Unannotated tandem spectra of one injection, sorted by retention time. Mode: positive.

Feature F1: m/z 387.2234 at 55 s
216.097|999 172.134|178 154.122|144 217.101|135
369.210|42 351.206|34 387.221|25 137.094|24
197.129|20

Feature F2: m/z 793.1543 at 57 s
172.134|999 154.123|181 173.136|102 137.097|30
155.126|21 155.107|11

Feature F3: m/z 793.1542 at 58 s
172.133|999 154.123|181 173.136|113 137.095|32
155.125|22

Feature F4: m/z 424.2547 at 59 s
172.134|999 154.123|549 216.095|176 173.137|157
228.092|134 210.080|122 363.194|121 137.095|99
381.206|92 251.140|81 211.087|42

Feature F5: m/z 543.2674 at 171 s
279.134|999 110.072|302 280.137|209 336.205|199
439.159|190 70.066|165 195.089|145 510.195|132
324.130|71 482.201|64 393.226|63 440.162|56
522.267|49 237.135|40 306.124|37 511.196|35
111.074|34 72.081|33

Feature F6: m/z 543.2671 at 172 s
279.134|999 110.071|352 439.159|210 510.194|209
336.205|194 280.138|191 70.066|184 195.088|148
324.133|108 306.123|67 482.201|55 393.228|53
440.161|50 182.081|44 522.266|41 72.083|40
167.092|40 86.097|39

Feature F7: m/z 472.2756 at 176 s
129.102|999 110.071|847 201.123|777 120.082|535
136.075|437 173.131|396 70.069|388 89.061|377
99.043|375 243.135|375 102.054|361 155.071|342
84.082|318 338.154|315 267.110|301 284.102|301
221.082|285 133.083|274

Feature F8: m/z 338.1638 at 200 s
99.044|999 331.172|737 335.658|658 338.164|628
120.082|599 305.157|475 303.136|455 261.128|450
174.027|396

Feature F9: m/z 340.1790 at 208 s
340.184|999 89.060|885 323.122|746 133.085|569

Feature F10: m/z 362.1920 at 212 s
362.193|999 261.104|453 133.085|330 89.060|300
344.106|277 177.114|274 318.162|198 359.681|86
144.076|57 233.069|56 345.108|52 221.136|50
331.175|49 319.166|47 199.092|46 262.112|46
359.179|40 217.102|38

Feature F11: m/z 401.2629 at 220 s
133.086|999 89.059|866 177.112|395 102.068|179
124.081|169 189.045|150 131.068|143 80.055|142
173.079|130 144.078|124 110.070|115 233.074|107
146.092|97 115.958|88 155.099|87 223.159|75
277.096|71

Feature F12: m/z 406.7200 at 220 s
406.721|999 89.059|522 133.086|279 177.112|263
84.044|236 129.103|225 120.082|216 175.095|186
261.131|152 84.083|148

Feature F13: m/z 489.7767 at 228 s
133.087|999 129.102|593 229.157|588 89.060|532
177.109|387 99.044|350 391.194|305 393.217|299
70.066|283 435.216|283 437.239|283 349.187|278
261.130|246 394.216|235 131.070|232 479.257|232

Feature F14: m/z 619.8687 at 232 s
540.006|999 477.990|410 558.016|313 133.085|262
393.973|204 475.995|200 89.060|190 455.987|165
415.972|137 413.980|133 331.956|97 541.007|96
177.112|85 269.937|71 289.943|66 457.984|58
351.963|55 393.207|50

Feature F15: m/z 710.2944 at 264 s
392.199|999 554.251|804 113.060|602 156.012|332
318.064|317 393.203|314 241.100|304 555.254|280
69.034|232 202.158|107 319.063|90 263.173|89
434.209|87 394.203|86 245.164|81 114.063|79
418.181|77 556.250|77

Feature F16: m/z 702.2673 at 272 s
702.264|999 644.011|84 546.229|50 612.239|45
129.072|29 277.119|29 320.694|28 129.101|28
157.137|27 613.231|26 136.072|26 636.352|25
426.193|25 373.241|25

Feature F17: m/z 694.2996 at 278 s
392.200|999 113.060|566 538.257|399 156.011|375
302.069|329 393.203|263 241.101|261 69.034|189
539.258|182 245.164|101 394.200|96 202.158|90
263.177|82 540.256|72 238.110|70 164.108|60
303.072|56 434.215|50

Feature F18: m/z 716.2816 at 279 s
716.283|999 612.235|76 560.234|43 129.104|30
613.242|28 226.121|20 561.241|16 86.094|15
197.126|14 201.125|14 432.221|12 328.117|12
586.229|12 278.890|12 228.137|12 714.226|12
543.226|11 612.180|11

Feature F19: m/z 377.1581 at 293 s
98.006|999 155.027|366 250.159|340 229.064|275
172.042|263 203.085|168 154.032|165 300.136|144
268.170|115 185.074|67 117.071|63 251.164|58
99.009|57 100.001|52 120.080|46 285.194|43
91.054|36 156.029|33

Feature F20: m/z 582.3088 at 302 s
268.148|999 197.074|780 171.095|461 250.158|404
140.053|375 296.142|370 285.196|357 410.243|257
297.123|196 269.151|140 198.077|88 286.200|88
375.207|87 392.234|76 251.161|70 580.328|62
270.146|60 195.058|53

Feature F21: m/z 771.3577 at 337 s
268.148|999 197.075|604 171.095|540 296.143|519
476.222|424 140.052|294 285.196|222 311.175|206
410.246|144 269.150|140 477.225|123 250.159|103
329.187|94 198.080|80 297.149|63 172.099|62
580.328|54 270.151|51

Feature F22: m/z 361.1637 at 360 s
140.053|999 98.006|410 197.074|396 250.159|222
171.095|187 268.149|100 141.056|92 117.070|51
198.077|49 251.163|48 120.081|44 142.049|43
347.158|24 91.055|23 99.008|23 285.195|20
70.996|20 199.071|18

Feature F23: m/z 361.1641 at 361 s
140.053|999 98.006|476 197.074|318 250.159|190
171.095|144 141.056|91 268.150|66 117.070|59
142.049|43 120.081|42 251.163|36 198.078|34
91.054|33 70.995|33 99.009|27 129.070|20
347.158|19 100.002|18

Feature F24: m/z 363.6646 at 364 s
140.053|999 98.006|452 197.075|326 250.160|200
171.095|158 141.056|82 117.070|65 268.150|65
142.049|39 70.995|32 251.162|30 198.078|30
91.054|27 129.069|25 120.081|23 99.009|19
100.002|19 347.158|17

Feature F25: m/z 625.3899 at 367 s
622.029|999 623.031|253 625.392|135 540.006|123
477.990|48 558.016|40 393.971|33 475.996|29
413.978|27 455.987|25 415.972|24 541.008|19
331.955|18 289.943|13 269.937|10

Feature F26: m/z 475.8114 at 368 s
133.087|999 437.242|650 89.061|642 147.082|533
349.188|506 393.214|459 177.114|387 305.160|348
451.236|295 407.207|236 261.135|207 191.110|201
144.080|188 452.243|162 438.246|134 259.208|128
148.088|115 243.122|111

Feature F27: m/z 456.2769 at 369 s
456.276|999 393.217|153 305.163|129 451.236|124
437.244|115 133.088|111 89.061|110 147.083|97
349.188|84 191.111|74 261.135|72 407.211|71
177.116|61 421.223|58 453.267|54 199.098|52
453.769|52 452.242|43

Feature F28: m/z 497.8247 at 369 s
133.087|999 89.062|887 437.241|514 481.270|498
177.116|493 147.082|429 393.215|392 305.160|348
349.190|291 495.263|270 191.110|191 144.079|182
261.136|169 451.235|165 259.208|150 482.274|137
407.213|122 166.094|121

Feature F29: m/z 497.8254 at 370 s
133.088|999 89.061|673 177.115|455 437.243|448
481.268|422 147.083|353 349.188|351 393.212|319
495.264|280 305.163|276 451.235|183 191.109|168
496.266|131 102.070|126 261.135|112 482.271|112
144.080|111 173.101|105

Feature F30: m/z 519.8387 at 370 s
133.088|999 89.061|662 481.267|452 177.115|436
437.240|388 349.189|328 147.083|321 393.215|306
144.080|280 495.265|261 191.111|175 305.162|167
221.142|156 259.210|156 102.069|153 173.099|149
451.235|135 166.093|129

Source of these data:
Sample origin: Homo sapiens
Instrument: maXis
Preparation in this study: Feces extracted in 50% MeOH with sulfamethazine, diluted 10x, C18 reversed-phase UHPLC on a Bruker maXis Impact QTOF.
Material: feces
Method: C18 RP-UHPLC, Bruker maXis Impact
Treatment: with buffer
Clinical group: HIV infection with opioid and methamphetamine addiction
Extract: 50% methanol
Title: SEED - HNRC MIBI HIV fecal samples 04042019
